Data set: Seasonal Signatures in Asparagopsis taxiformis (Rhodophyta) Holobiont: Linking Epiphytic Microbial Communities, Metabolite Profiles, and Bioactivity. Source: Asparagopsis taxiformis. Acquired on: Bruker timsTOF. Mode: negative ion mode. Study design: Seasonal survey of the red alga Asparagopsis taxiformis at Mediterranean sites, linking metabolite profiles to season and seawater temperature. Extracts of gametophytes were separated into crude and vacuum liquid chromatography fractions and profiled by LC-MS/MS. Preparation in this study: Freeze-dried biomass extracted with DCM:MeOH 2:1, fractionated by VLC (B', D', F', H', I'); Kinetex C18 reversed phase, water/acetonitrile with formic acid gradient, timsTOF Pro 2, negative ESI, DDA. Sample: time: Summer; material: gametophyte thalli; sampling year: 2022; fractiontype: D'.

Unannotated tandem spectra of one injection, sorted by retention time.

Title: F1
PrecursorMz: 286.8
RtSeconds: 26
mz_values: [125.0]
intensity_values: [100]

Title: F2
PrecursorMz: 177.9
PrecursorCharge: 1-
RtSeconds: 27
mz_values: [160.8]
intensity_values: [100]

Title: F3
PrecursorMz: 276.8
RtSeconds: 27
mz_values: [150.9, 160.8, 177.9, 162.8, 194.9, 179.9, 172.8, 170.8, 195.9, 133.7]
intensity_values: [100, 93, 78, 62, 52, 47, 32, 27, 26, 15]

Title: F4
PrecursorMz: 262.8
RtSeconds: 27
mz_values: [180.8, 262.7]
intensity_values: [100, 85]

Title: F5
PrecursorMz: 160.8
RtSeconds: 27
mz_values: [160.8]
intensity_values: [100]

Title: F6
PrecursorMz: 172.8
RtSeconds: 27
mz_values: [172.8, 128.9]
intensity_values: [100, 39]

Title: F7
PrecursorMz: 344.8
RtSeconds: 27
mz_values: [126.9, 142.9, 222.8, 180.8, 272.8, 182.8, 270.8, 218.9, 266.8]
intensity_values: [100, 30, 17, 13, 7, 6, 6, 6, 6]

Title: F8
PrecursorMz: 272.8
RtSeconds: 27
mz_values: [148.9, 192.9, 158.8, 177.9, 160.8, 175.9, 150.9, 194.9, 126.9, 170.8, 190.9, 171.0, 192.9, 226.8]
intensity_values: [100, 53, 43, 38, 35, 32, 32, 17, 12, 12, 8, 8, 7, 7]

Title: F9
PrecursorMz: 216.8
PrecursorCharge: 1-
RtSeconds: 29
mz_values: [172.8, 174.8]
intensity_values: [100, 8]

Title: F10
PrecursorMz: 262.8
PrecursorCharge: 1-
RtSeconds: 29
mz_values: [172.8, 218.8, 126.9, 262.7, 170.8, 174.8, 180.8, 148.9, 161.0, 180.9, 169.4, 127.0, 183.0]
intensity_values: [100, 35, 32, 30, 29, 29, 26, 19, 16, 14, 14, 11, 9]

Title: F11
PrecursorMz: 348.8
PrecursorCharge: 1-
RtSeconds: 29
mz_values: [224.8, 142.9, 144.9, 268.8, 222.8, 266.8, 226.8, 143.9, 172.8, 188.9, 126.9, 239.8, 182.8, 223.8]
intensity_values: [100, 80, 57, 50, 49, 24, 11, 6, 6, 6, 5, 5, 5, 5]

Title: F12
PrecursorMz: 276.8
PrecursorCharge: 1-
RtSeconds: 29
mz_values: [172.8, 170.8, 126.9, 216.8, 150.9, 162.8, 194.9, 160.8, 179.9, 177.9, 174.8, 158.0, 173.8, 171.8]
intensity_values: [100, 46, 9, 8, 7, 6, 5, 4, 4, 4, 4, 3, 3, 3]

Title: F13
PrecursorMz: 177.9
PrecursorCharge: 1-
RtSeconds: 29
mz_values: [160.8]
intensity_values: [100]

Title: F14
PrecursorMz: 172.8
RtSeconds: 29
mz_values: [172.8, 128.9, 158.0, 129.9, 119.0, 157.9, 159.8, 101.1, 173.2, 158.0, 158.9, 172.8, 173.0]
intensity_values: [100, 38, 2, 2, 2, 2, 2, 2, 2, 2, 1, 1, 1]

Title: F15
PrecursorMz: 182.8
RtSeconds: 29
mz_values: [182.8, 180.8, 180.8, 100.9, 142.1, 181.0]
intensity_values: [100, 34, 33, 13, 12, 9]

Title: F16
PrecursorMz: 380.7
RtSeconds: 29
mz_values: [126.9, 380.7, 182.8, 184.8, 172.8, 180.8, 214.8, 216.8, 170.8, 164.9, 179.9, 282.7]
intensity_values: [100, 47, 25, 16, 8, 6, 5, 5, 4, 4, 3, 2]

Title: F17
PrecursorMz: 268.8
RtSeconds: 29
mz_values: [144.9, 126.9, 146.9, 188.9, 250.9, 144.9, 189.9, 224.8, 226.8, 222.8, 266.7, 190.9, 252.9, 183.0]
intensity_values: [100, 99, 62, 59, 24, 18, 17, 14, 14, 12, 12, 10, 10, 9]

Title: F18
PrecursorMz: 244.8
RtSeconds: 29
mz_values: [172.8]
intensity_values: [100]

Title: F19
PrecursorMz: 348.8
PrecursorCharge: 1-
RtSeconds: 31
mz_values: [224.8, 142.9, 144.9, 222.8, 268.8, 266.8, 267.8, 239.8, 226.8, 269.8, 188.9, 225.8, 143.9, 172.8]
intensity_values: [100, 91, 70, 51, 48, 22, 13, 10, 9, 8, 7, 7, 6, 6]

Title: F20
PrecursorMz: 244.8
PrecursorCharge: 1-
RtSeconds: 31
mz_values: [172.8]
intensity_values: [100]

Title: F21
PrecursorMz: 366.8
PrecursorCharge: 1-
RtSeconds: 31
mz_values: [172.8, 170.8, 182.8, 204.9, 216.8, 206.9, 184.8, 126.9, 214.8, 174.8, 348.8, 176.9, 366.8, 178.9]
intensity_values: [100, 62, 46, 34, 32, 24, 20, 17, 15, 13, 11, 10, 8, 7]

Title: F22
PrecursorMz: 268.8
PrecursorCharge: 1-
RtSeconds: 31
mz_values: [126.9, 142.9, 250.9, 144.9, 144.9, 188.9, 125.0]
intensity_values: [100, 36, 30, 28, 25, 18, 16]

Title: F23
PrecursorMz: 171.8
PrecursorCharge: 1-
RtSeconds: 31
mz_values: [128.9, 156.0, 126.9, 128.0, 158.0, 157.0, 171.8, 109.6]
intensity_values: [100, 86, 72, 12, 12, 12, 8, 6]

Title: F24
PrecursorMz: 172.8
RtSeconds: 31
mz_values: [172.8, 170.8, 128.9, 156.0, 126.9, 130.9, 143.0, 101.1, 157.9, 137.3, 128.8, 130.8, 125.6, 128.0]
intensity_values: [100, 45, 22, 15, 13, 4, 2, 1, 1, 1, 1, 1, 1, 1]

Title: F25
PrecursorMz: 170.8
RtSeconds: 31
mz_values: [170.8, 128.9, 156.0, 126.9, 158.0, 128.0, 154.1, 101.1, 127.9, 171.0, 143.0, 159.8, 171.0]
intensity_values: [100, 32, 31, 28, 6, 4, 4, 4, 3, 3, 3, 2, 2]

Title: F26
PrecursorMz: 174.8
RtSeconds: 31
mz_values: [174.8, 130.9, 160.0, 174.8, 174.9, 132.2, 174.9]
intensity_values: [100, 16, 5, 3, 2, 2, 2]

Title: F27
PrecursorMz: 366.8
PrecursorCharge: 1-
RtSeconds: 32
mz_values: [172.8, 170.8, 182.8, 204.9, 216.8, 206.9, 174.8, 126.9, 184.8, 214.8, 218.8, 214.8, 348.8, 202.8]
intensity_values: [100, 55, 32, 32, 28, 27, 15, 14, 9, 9, 9, 8, 6, 4]

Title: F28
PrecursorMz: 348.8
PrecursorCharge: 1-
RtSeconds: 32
mz_values: [142.9, 224.8, 144.9, 268.8, 222.8, 267.8, 239.8, 269.8, 266.8, 241.8, 188.9, 226.8, 186.9, 348.7]
intensity_values: [100, 90, 76, 60, 45, 43, 31, 24, 22, 20, 10, 10, 9, 9]

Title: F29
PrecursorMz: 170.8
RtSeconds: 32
mz_values: [170.8, 126.9, 156.0, 143.0, 107.1, 128.0, 131.3]
intensity_values: [100, 24, 17, 11, 10, 5, 5]

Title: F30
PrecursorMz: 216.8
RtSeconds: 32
mz_values: [172.8, 174.8, 170.8]
intensity_values: [100, 48, 41]

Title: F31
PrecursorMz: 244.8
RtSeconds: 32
mz_values: [172.8]
intensity_values: [100]

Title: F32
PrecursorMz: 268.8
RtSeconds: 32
mz_values: [142.9, 224.8, 146.9, 164.9]
intensity_values: [100, 62, 47, 46]

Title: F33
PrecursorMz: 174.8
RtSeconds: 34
mz_values: [172.8, 174.8, 128.9, 130.9, 158.0, 129.9, 115.0, 131.0, 161.8]
intensity_values: [100, 50, 12, 5, 4, 4, 3, 2, 2]

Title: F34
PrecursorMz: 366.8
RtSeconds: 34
mz_values: [172.8, 170.8, 182.8, 204.9, 216.8, 174.8, 214.8, 176.9, 126.9, 206.9]
intensity_values: [100, 52, 29, 27, 23, 20, 19, 15, 12, 10]

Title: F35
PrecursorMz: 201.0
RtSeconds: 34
mz_values: [157.0]
intensity_values: [100]

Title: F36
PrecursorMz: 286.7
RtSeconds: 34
mz_values: [286.7]
intensity_values: [100]

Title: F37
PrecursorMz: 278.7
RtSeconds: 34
mz_values: [172.8, 200.8, 126.9, 278.7, 179.9, 216.8, 174.8, 199.9]
intensity_values: [100, 56, 41, 24, 19, 15, 14, 12]

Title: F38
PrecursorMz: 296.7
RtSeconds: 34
mz_values: [172.8, 170.8, 296.7, 160.9, 216.8, 214.8]
intensity_values: [100, 80, 77, 17, 15, 10]

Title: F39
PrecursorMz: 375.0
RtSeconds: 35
mz_values: [217.0, 172.8, 294.7, 177.9, 179.9, 296.7, 175.0, 173.0, 238.9, 180.8, 126.9, 260.8]
intensity_values: [100, 59, 51, 48, 45, 43, 39, 36, 31, 26, 23, 19]

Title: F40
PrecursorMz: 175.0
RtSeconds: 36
mz_values: [174.8, 133.0, 130.9, 131.0]
intensity_values: [100, 63, 37, 24]

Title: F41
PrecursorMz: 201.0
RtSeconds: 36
mz_values: [175.0, 157.0]
intensity_values: [100, 99]

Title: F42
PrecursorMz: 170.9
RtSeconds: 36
mz_values: [170.8, 126.9, 156.0]
intensity_values: [100, 68, 35]

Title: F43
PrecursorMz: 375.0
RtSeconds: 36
mz_values: [217.0, 294.7, 175.0, 218.0, 238.9, 173.0, 258.8, 296.7, 177.9, 172.8, 292.7, 174.8, 180.8, 126.9]
intensity_values: [100, 46, 33, 18, 18, 17, 16, 16, 16, 16, 14, 12, 11, 10]

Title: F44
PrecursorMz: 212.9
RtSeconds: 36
mz_values: [170.8, 170.8]
intensity_values: [100, 2]

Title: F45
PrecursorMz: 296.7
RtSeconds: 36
mz_values: [172.8, 296.7, 170.8, 214.8, 216.8]
intensity_values: [100, 82, 41, 27, 20]

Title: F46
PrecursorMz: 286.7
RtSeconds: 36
mz_values: [286.7, 240.9]
intensity_values: [100, 17]

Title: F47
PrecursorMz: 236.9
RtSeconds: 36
mz_values: [160.0]
intensity_values: [100]

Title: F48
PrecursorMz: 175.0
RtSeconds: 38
mz_values: [133.0, 115.0, 174.8]
intensity_values: [100, 98, 69]

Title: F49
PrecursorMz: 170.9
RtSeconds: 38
mz_values: [170.8, 156.0]
intensity_values: [100, 61]

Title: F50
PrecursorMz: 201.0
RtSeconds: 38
mz_values: [159.0, 157.0, 129.0]
intensity_values: [100, 95, 93]

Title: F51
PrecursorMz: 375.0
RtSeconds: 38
mz_values: [217.0, 175.0, 218.0, 126.9, 294.7, 172.8, 174.4, 216.8]
intensity_values: [100, 27, 16, 15, 14, 12, 11, 10]

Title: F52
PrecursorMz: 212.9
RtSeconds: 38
mz_values: [170.8]
intensity_values: [100]

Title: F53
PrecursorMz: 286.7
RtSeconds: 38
mz_values: [286.7]
intensity_values: [100]

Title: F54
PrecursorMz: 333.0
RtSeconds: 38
mz_values: [126.9, 217.0, 291.0, 175.0, 256.8, 273.0, 332.7]
intensity_values: [100, 39, 21, 21, 21, 19, 18]

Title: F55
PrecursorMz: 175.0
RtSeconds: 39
mz_values: [174.8]
intensity_values: [100]

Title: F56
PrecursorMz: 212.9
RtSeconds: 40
mz_values: [170.8]
intensity_values: [100]

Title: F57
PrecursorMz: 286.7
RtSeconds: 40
mz_values: [286.7]
intensity_values: [100]

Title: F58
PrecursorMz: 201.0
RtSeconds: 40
mz_values: [120.9]
intensity_values: [100]

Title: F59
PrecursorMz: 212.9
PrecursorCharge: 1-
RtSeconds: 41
mz_values: [170.8]
intensity_values: [100]

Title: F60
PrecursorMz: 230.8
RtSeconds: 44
mz_values: [149.0]
intensity_values: [100]

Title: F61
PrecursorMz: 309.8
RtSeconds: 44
mz_values: [126.9]
intensity_values: [100]

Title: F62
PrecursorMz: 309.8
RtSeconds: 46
mz_values: [126.9]
intensity_values: [100]

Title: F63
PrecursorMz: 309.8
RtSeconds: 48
mz_values: [126.9]
intensity_values: [100]

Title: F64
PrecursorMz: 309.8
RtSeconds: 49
mz_values: [126.9, 230.9]
intensity_values: [100, 50]

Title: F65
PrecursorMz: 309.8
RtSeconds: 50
mz_values: [126.9, 172.8]
intensity_values: [100, 57]

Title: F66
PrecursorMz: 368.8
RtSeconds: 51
mz_values: [172.8, 126.9, 174.8, 206.9, 216.8, 170.8, 204.9, 350.7, 218.8]
intensity_values: [100, 99, 52, 22, 20, 12, 12, 10, 8]

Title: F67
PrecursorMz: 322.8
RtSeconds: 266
mz_values: [179.1]
intensity_values: [100]

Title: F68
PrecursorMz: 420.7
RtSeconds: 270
mz_values: [126.9]
intensity_values: [100]

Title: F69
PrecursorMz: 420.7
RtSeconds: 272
mz_values: [126.9]
intensity_values: [100]

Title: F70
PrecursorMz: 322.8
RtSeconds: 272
mz_values: [182.8]
intensity_values: [100]

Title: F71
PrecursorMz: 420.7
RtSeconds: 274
mz_values: [126.9, 168.1]
intensity_values: [100, 22]

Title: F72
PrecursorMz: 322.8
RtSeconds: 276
mz_values: [133.0]
intensity_values: [100]

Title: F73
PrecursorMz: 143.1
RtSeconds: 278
mz_values: [116.0]
intensity_values: [100]

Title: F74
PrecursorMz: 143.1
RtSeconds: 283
mz_values: [115.0, 143.1]
intensity_values: [100, 86]

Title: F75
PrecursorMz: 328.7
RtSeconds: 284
mz_values: [162.8]
intensity_values: [100]

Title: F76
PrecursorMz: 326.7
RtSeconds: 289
mz_values: [160.8, 158.8]
intensity_values: [100, 77]

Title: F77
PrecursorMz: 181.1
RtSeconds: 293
mz_values: [180.8]
intensity_values: [100]

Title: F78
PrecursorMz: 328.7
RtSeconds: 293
mz_values: [160.8]
intensity_values: [100]

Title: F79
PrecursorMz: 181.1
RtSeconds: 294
mz_values: [180.8]
intensity_values: [100]

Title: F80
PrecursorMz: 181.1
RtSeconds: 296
mz_values: [180.8, 100.9]
intensity_values: [100, 20]

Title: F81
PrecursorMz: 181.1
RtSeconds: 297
mz_values: [180.8, 100.9]
intensity_values: [100, 43]

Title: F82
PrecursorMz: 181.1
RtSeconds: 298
mz_values: [180.8, 181.2]
intensity_values: [100, 45]

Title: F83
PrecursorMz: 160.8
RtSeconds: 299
mz_values: [160.8]
intensity_values: [100]

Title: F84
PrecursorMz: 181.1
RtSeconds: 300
mz_values: [180.8, 180.8]
intensity_values: [100, 34]

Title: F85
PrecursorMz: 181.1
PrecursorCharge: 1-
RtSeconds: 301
mz_values: [180.8]
intensity_values: [100]

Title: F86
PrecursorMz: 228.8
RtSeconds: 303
mz_values: [126.9]
intensity_values: [100]

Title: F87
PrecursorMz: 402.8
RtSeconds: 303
mz_values: [402.8, 126.9, 240.1]
intensity_values: [100, 41, 11]

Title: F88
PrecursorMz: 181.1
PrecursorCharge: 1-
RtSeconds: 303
mz_values: [180.8, 100.9]
intensity_values: [100, 20]

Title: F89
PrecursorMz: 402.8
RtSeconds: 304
mz_values: [126.9, 402.8, 160.8]
intensity_values: [100, 95, 21]

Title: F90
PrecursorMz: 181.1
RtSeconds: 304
mz_values: [180.8]
intensity_values: [100]

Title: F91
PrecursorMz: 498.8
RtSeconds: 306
mz_values: [115.0, 280.9, 114.0, 282.9, 208.9, 166.9, 281.9, 201.0, 323.0, 396.8, 126.9, 129.0]
intensity_values: [100, 57, 30, 25, 17, 9, 9, 8, 7, 6, 5, 5]
